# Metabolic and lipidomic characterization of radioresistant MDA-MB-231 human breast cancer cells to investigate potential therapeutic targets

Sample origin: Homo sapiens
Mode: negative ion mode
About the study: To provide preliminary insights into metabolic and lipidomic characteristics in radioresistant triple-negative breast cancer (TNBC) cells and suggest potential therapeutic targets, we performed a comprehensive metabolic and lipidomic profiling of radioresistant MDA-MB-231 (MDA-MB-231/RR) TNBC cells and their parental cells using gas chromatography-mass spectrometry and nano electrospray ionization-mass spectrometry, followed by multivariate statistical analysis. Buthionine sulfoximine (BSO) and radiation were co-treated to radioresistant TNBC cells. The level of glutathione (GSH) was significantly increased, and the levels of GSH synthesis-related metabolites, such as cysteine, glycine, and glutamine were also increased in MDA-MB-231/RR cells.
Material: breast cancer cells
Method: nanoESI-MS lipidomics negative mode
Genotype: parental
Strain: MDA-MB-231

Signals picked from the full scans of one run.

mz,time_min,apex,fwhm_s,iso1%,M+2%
620.4,0.36,2.4e3,7,-,-
608.2,0.36,5.7e3,7,-,-
888.6,0.36,4.2e3,6,-,-
805.5,0.36,3.9e3,8,-,-
792.4,0.36,3.2e3,5,60,-
1014.6,0.36,2.5e3,7,54,-
1037.8,0.36,2.5e3,7,-,-
748.6,0.36,4.6e3,3,-,-
862.6,0.36,2.8e3,8,-,-
575.9,0.36,2.6e3,8,-,-
639.9,0.36,2.5e3,14,-,-
615.9,0.36,5.2e3,7,-,-
613.0,0.36,4.1e3,11,-,-
719.6,0.36,3.6e3,4,-,-
794.4,0.36,2.8e3,5,-,-
557.7,0.36,2.8e3,4,-,-
558.5,0.37,6.3e3,7,-,-
511.2,0.37,4.6e3,3,-,-
784.0,0.37,4.0e3,8,-,-
577.6,0.37,2.7e3,5,-,-
820.5,0.37,2.7e3,9,-,-
611.0,0.37,6.2e3,16,-,-
583.4,0.37,5.4e3,4,-,-
759.1,0.37,4.0e3,3,-,-
580.9,0.37,2.9e3,2,-,-
590.2,0.37,3.4e3,4,-,-
777.6,0.37,2.8e3,3,-,-
744.6,0.37,2.5e3,3,-,-
626.1,0.37,2.3e3,7,-,-
568.3,0.37,4.9e3,3,-,-
757.9,0.37,3.9e3,2,-,-
617.3,0.37,3.0e3,3,-,-
811.5,0.37,3.0e3,7,-,-
719.7,0.37,2.8e3,1,-,-
1068.8,0.37,2.7e3,5,-,-
774.0,0.37,2.4e3,2,-,-
835.6,0.37,5.7e3,5,76,-
607.5,0.37,4.2e3,11,-,-
556.6,0.37,3.5e3,2,-,-
883.6,0.37,3.0e3,8,-,-
